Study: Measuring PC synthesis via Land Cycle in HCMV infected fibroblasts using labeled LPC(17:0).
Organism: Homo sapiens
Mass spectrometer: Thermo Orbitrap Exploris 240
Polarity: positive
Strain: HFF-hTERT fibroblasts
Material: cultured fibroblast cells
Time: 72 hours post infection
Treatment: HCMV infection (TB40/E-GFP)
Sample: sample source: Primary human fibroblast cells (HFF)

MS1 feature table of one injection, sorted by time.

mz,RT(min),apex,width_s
1020.775,5.17,4.9e5,5
519.405,5.17,3.3e5,6
401.244,5.17,2.2e5,7
417.336,5.17,1.5e5,7
273.091,5.17,1.5e5,12
565.566,5.17,1.5e5,7
423.270,5.17,1.4e5,7
634.538,5.17,8.6e4,4
373.311,5.17,7.7e4,7
421.310,5.17,6.6e4,6
304.261,5.18,6.9e5,7
265.252,5.18,4.7e5,7
642.515,5.18,2.4e5,6
537.535,5.18,2.2e5,7
247.242,5.18,1.6e5,7
564.554,5.18,1.2e5,5
491.374,5.18,7.5e4,7
563.551,5.21,1.9e5,7
680.449,5.21,1.4e5,8
684.396,5.21,9.2e4,9
682.465,5.21,7.1e4,10
469.361,5.21,6.5e4,4
920.686,5.21,6.3e4,3
598.489,5.22,2.3e5,6
876.661,5.22,7.6e4,4
704.486,5.24,1.8e5,11
496.376,5.24,1.8e5,10
314.305,5.24,9.4e4,9
560.415,5.24,7.5e4,3
769.546,5.24,7.4e4,4
548.426,5.25,5.0e5,5
1078.818,5.25,3.5e5,5
325.271,5.25,6.8e4,7
554.462,5.26,2.1e5,6
747.533,5.26,1.5e5,3
286.301,5.26,1.3e5,18
832.634,5.26,9.5e4,4
534.355,5.26,9.4e4,7
708.481,5.26,8.4e4,11
660.468,5.26,8.1e4,5
788.608,5.28,1.1e5,4
374.290,5.28,1.0e5,6
343.169,5.28,9.2e4,11
725.520,5.29,2.5e5,4
270.279,5.29,2.0e5,11
489.692,5.29,6.4e4,3
413.324,5.31,6.0e5,7
703.507,5.31,2.7e5,4
510.436,5.31,1.7e5,6
706.465,5.31,8.8e4,8
577.447,5.32,7.1e5,5
391.342,5.32,3.2e5,7
744.583,5.32,7.9e4,4
408.368,5.32,6.5e4,7
681.494,5.33,4.8e5,4
1136.860,5.33,3.1e5,6
678.470,5.33,2.8e5,12
696.480,5.33,2.7e5,7
659.481,5.35,7.4e5,4
258.270,5.35,1.3e5,11
439.320,5.35,1.1e5,7
700.556,5.35,7.2e4,4
466.410,5.35,6.4e4,6
372.347,5.35,6.1e4,23
570.400,5.36,1.5e5,5
674.483,5.36,1.0e5,3
575.355,5.36,9.3e4,5
466.329,5.36,7.5e4,7
622.515,5.36,6.9e4,21
637.468,5.37,7.2e5,5
628.194,5.37,1.7e5,5
283.263,5.37,8.9e4,21
383.313,5.37,7.7e4,5
487.447,5.39,5.5e5,5
1194.902,5.39,2.2e5,5
408.308,5.39,1.5e5,5
473.431,5.39,1.2e5,5
327.289,5.39,1.1e5,11
351.287,5.39,1.0e5,8
372.313,5.39,8.6e4,5
332.321,5.39,6.9e4,6
242.211,5.39,6.2e4,3
615.455,5.40,7.7e5,4
367.282,5.40,1.4e5,10
690.470,5.40,1.3e5,9
560.371,5.40,1.0e5,5
597.955,5.40,8.5e4,5
656.530,5.40,6.4e4,4
830.619,5.40,6.3e4,4
606.942,5.40,6.2e4,3
543.418,5.42,6.7e5,9
398.363,5.42,2.8e5,49
286.301,5.42,1.7e5,8
538.387,5.42,1.5e5,7
439.339,5.42,1.4e5,6
699.496,5.42,1.2e5,6
523.360,5.42,1.1e5,8
694.465,5.42,9.9e4,7
483.368,5.42,8.2e4,6
1168.850,5.42,7.9e4,4
417.357,5.42,6.8e4,7
722.496,5.43,2.0e5,7
419.237,5.43,1.8e5,6
518.405,5.43,8.6e4,7
584.929,5.43,8.4e4,3
415.342,5.44,1.8e5,5
626.975,5.44,8.3e4,4
420.345,5.44,7.5e4,19
328.321,5.44,6.9e4,6
612.504,5.44,6.5e4,3
455.334,5.46,3.6e5,5
1252.944,5.46,2.4e5,4
562.916,5.46,1.3e5,3
1124.823,5.46,9.9e4,4
380.352,5.46,7.5e4,24
297.298,5.46,6.3e4,3
549.416,5.47,5.9e5,4
1080.797,5.47,1.8e5,4
296.295,5.47,1.7e5,5
742.567,5.47,1.3e5,4
540.903,5.47,1.1e5,3
788.551,5.47,8.7e4,3
888.603,5.47,7.5e4,3
265.253,5.48,1.2e5,7
365.266,5.48,6.6e4,5
487.447,5.50,6.2e5,5
527.403,5.50,4.0e5,4
1036.771,5.50,1.7e5,4
1310.986,5.50,1.5e5,5
473.431,5.50,1.4e5,6
441.298,5.50,1.0e5,13
445.400,5.50,7.5e4,5
317.305,5.51,1.9e5,6
698.541,5.51,1.3e5,3
309.279,5.51,1.1e5,7
505.390,5.52,3.0e5,4
992.744,5.52,2.4e5,4
397.292,5.52,2.4e5,7
710.496,5.52,1.7e5,10
476.431,5.52,9.2e4,6
683.501,5.52,8.2e4,11
427.339,5.54,2.3e5,4
530.420,5.54,1.1e5,9
902.618,5.54,7.5e4,3
536.371,5.54,6.8e4,6
567.582,5.55,2.9e5,5
715.527,5.55,2.4e5,7
483.376,5.55,2.2e5,4
654.515,5.55,1.4e5,3
483.347,5.55,1.4e5,30
539.551,5.55,1.3e5,6
405.357,5.55,1.0e5,5
440.302,5.55,6.4e4,3
948.718,5.57,2.7e5,4
431.169,5.57,1.3e5,4
1369.028,5.57,1.0e5,4
649.486,5.57,1.0e5,3
499.156,5.57,1.0e5,7
662.500,5.57,9.6e4,10
402.208,5.57,8.0e4,9
709.593,5.57,7.5e4,5
295.194,5.58,2.0e5,6
355.252,5.58,1.9e5,5
363.182,5.58,1.7e5,4
551.435,5.58,1.3e5,5
313.205,5.58,9.8e4,7
251.164,5.58,9.6e4,74
573.416,5.58,9.6e4,3
677.458,5.58,7.5e4,7
301.211,5.58,6.2e4,5
595.504,5.59,3.4e5,5
904.691,5.59,3.1e5,5
213.185,5.59,1.2e5,5
635.497,5.59,9.1e4,2
610.488,5.59,7.8e4,5
311.294,5.59,7.8e4,13
611.492,5.59,7.5e4,4
1427.070,5.59,7.4e4,3
453.225,5.59,6.7e4,50
399.326,5.61,2.8e5,4
343.320,5.61,2.7e5,6
714.623,5.61,2.6e5,4
798.716,5.61,2.0e5,4
445.349,5.61,1.6e5,4
423.308,5.61,1.5e5,7
653.502,5.61,1.5e5,4
461.363,5.61,1.4e5,4
439.256,5.61,1.0e5,5
493.347,5.61,8.3e4,3
311.179,5.61,7.8e4,8
508.376,5.61,7.7e4,15
327.326,5.61,7.4e4,4
417.336,5.61,7.4e4,7
465.316,5.61,7.2e4,5
401.342,5.62,7.9e5,5
376.342,5.62,7.2e5,5
425.304,5.62,7.0e5,5
747.591,5.62,6.8e5,3
765.601,5.62,6.2e5,4
460.436,5.62,6.1e5,5
406.297,5.62,4.8e5,5
450.304,5.62,4.5e5,5
486.432,5.62,4.3e5,5
741.639,5.62,4.3e5,3
444.385,5.62,3.9e5,4
860.665,5.62,3.4e5,3
773.587,5.62,3.3e5,4
825.732,5.62,3.0e5,3
767.634,5.62,2.9e5,4
446.345,5.62,2.7e5,5
449.341,5.62,2.7e5,5
469.311,5.62,2.4e5,6
769.572,5.62,2.3e5,4
421.309,5.62,2.3e5,5
428.279,5.62,2.2e5,5
812.713,5.62,2.2e5,3
423.268,5.62,2.1e5,5
449.285,5.62,2.1e5,5
784.682,5.62,2.1e5,3
746.594,5.62,1.9e5,3
764.604,5.62,1.8e5,4
439.318,5.62,1.8e5,4
384.315,5.62,1.7e5,4
772.591,5.62,1.7e5,3
664.584,5.62,1.7e5,6
495.308,5.62,1.4e5,5
443.389,5.62,1.4e5,5
791.597,5.62,1.3e5,3
429.319,5.62,1.3e5,5
485.436,5.62,1.3e5,4
517.289,5.62,1.1e5,5
502.446,5.62,1.1e5,5
424.218,5.62,1.1e5,8
528.479,5.62,1.0e5,4
466.275,5.62,9.8e4,5
721.490,5.62,9.7e4,5
466.425,5.62,9.6e4,4
299.294,5.62,9.3e4,4
500.448,5.62,8.9e4,5
783.611,5.62,8.4e4,3
719.578,5.62,8.4e4,3
457.329,5.62,7.7e4,10
415.358,5.62,7.6e4,5
516.293,5.62,7.5e4,4
484.416,5.62,6.6e4,3
504.443,5.62,6.5e4,7
363.252,5.62,6.1e4,16
397.271,5.63,6.8e5,5
771.573,5.63,6.3e5,5
416.354,5.63,3.0e5,6
443.268,5.63,2.7e5,6
249.258,5.63,1.9e5,5
424.308,5.63,1.7e5,4
473.283,5.63,1.5e5,5
688.499,5.63,1.4e5,5
485.272,5.63,1.4e5,8
465.250,5.63,1.3e5,3
468.315,5.63,1.1e5,6
693.613,5.63,1.0e5,7
511.255,5.63,1.0e5,4
498.400,5.63,1.0e5,6
455.315,5.63,9.4e4,10
420.313,5.63,9.1e4,4
852.725,5.63,9.0e4,3
494.311,5.63,8.5e4,6
428.322,5.63,7.1e4,4
492.426,5.63,7.1e4,14
728.638,5.63,7.0e4,3
527.320,5.63,6.6e4,9
310.310,5.65,7.5e5,5
816.639,5.65,3.6e5,4
537.191,5.65,2.3e5,5
669.486,5.65,1.5e5,5
528.410,5.65,1.0e5,8
624.421,5.65,9.6e4,4
699.255,5.65,9.5e4,7
419.352,5.65,9.4e4,4
445.250,5.65,7.2e4,4
368.425,5.66,3.3e5,7
507.059,5.66,1.3e5,4
441.373,5.66,1.2e5,4
750.527,5.66,6.3e4,7
702.213,5.68,3.3e5,4
367.336,5.68,1.1e5,7
677.582,5.68,1.1e5,8
526.407,5.68,9.0e4,5
382.170,5.68,6.6e4,2
780.593,5.70,5.4e5,6
825.676,5.70,3.2e5,6
772.614,5.70,2.3e5,4
342.337,5.70,9.7e4,6
402.321,5.72,6.2e5,5
385.295,5.72,1.0e5,4
486.415,5.72,9.7e4,2
724.512,5.72,9.6e4,6
406.353,5.72,8.4e4,6
407.277,5.72,8.2e4,3
369.276,5.72,7.8e4,4
427.283,5.72,6.5e4,6
809.614,5.73,4.2e5,4
743.579,5.73,2.8e5,5
490.447,5.73,2.0e5,5
728.588,5.73,2.0e5,4
374.344,5.73,1.9e5,5
379.299,5.73,1.5e5,5
683.616,5.73,1.4e5,3
401.281,5.73,1.3e5,4
397.310,5.73,9.8e4,5
546.089,5.73,9.1e4,3
313.310,5.73,8.4e4,3
441.317,5.73,8.2e4,5
738.991,5.73,7.5e4,3
883.718,5.74,3.5e5,4
411.308,5.74,3.1e5,6
394.347,5.74,1.8e5,7
441.355,5.74,1.3e5,5
395.313,5.74,1.3e5,7
753.636,5.74,9.8e4,3
502.462,5.74,8.2e4,3
419.373,5.74,8.0e4,2
617.466,5.74,8.0e4,5
439.338,5.74,8.0e4,12
444.293,5.74,7.9e4,10
388.342,5.74,6.3e4,6
423.323,5.76,4.5e5,5
838.634,5.76,2.7e5,5
565.436,5.76,6.7e4,2
439.357,5.76,6.5e4,5
684.562,5.77,2.3e5,3
241.272,5.77,8.4e4,9
480.441,5.79,1.8e5,3
336.326,5.79,1.5e5,5
305.247,5.79,7.2e4,3
494.361,5.79,7.0e4,5
941.760,5.80,1.9e5,5
867.655,5.80,1.6e5,4
674.504,5.80,9.4e4,9
640.535,5.81,2.0e5,3
417.274,5.81,1.4e5,8
325.310,5.81,8.4e4,4
383.316,5.81,6.9e4,4
584.449,5.81,6.4e4,3
240.269,5.83,4.0e5,12
441.334,5.84,3.4e5,5
383.331,5.84,2.4e5,8
748.548,5.84,1.2e5,11
520.472,5.84,9.7e4,4
896.676,5.84,8.8e4,4
365.320,5.84,8.3e4,6
418.368,5.84,7.7e4,5
461.399,5.84,6.8e4,5
540.535,5.85,7.3e4,12
266.284,5.87,2.1e5,13
596.509,5.87,1.6e5,4
999.802,5.87,1.2e5,4
474.379,5.87,6.4e4,25
435.322,5.88,4.6e5,5
490.389,5.88,4.6e5,6
298.310,5.88,1.5e5,4
537.191,5.88,1.3e5,3
443.388,5.88,8.3e4,7
560.488,5.88,8.1e4,8
436.342,5.88,6.7e4,9
798.587,5.89,6.2e5,4
464.373,5.89,6.1e5,6
429.240,5.89,4.4e5,5
261.148,5.89,2.0e5,5
1169.714,5.89,1.4e5,3
393.297,5.91,6.9e5,4
259.190,5.91,3.1e5,4
476.394,5.91,2.1e5,7
783.573,5.91,1.9e5,4
443.290,5.91,8.6e4,9
529.426,5.91,8.4e4,4
401.341,5.92,2.7e5,7
458.420,5.92,2.2e5,5
1356.800,5.92,1.8e5,3
430.389,5.92,1.7e5,6
757.594,5.92,1.6e5,2
1378.782,5.92,1.4e5,2
453.353,5.92,1.3e5,4
484.384,5.92,9.2e4,70
471.214,5.92,8.7e4,26
490.462,5.92,8.6e4,3
372.334,5.92,7.9e4,3
389.341,5.92,7.9e4,5
465.354,5.92,7.8e4,19
388.342,5.92,7.6e4,3
241.180,5.92,6.9e4,3
267.287,5.92,6.4e4,12
819.558,5.92,6.2e4,7
345.336,5.94,3.3e5,4
411.323,5.94,1.5e5,3
353.320,5.94,1.2e5,5
425.324,5.94,1.1e5,9
814.603,5.94,8.7e4,6
504.462,5.94,7.9e4,7
566.441,5.94,7.8e4,3
420.368,5.94,6.5e4,6
776.231,5.95,4.5e5,4
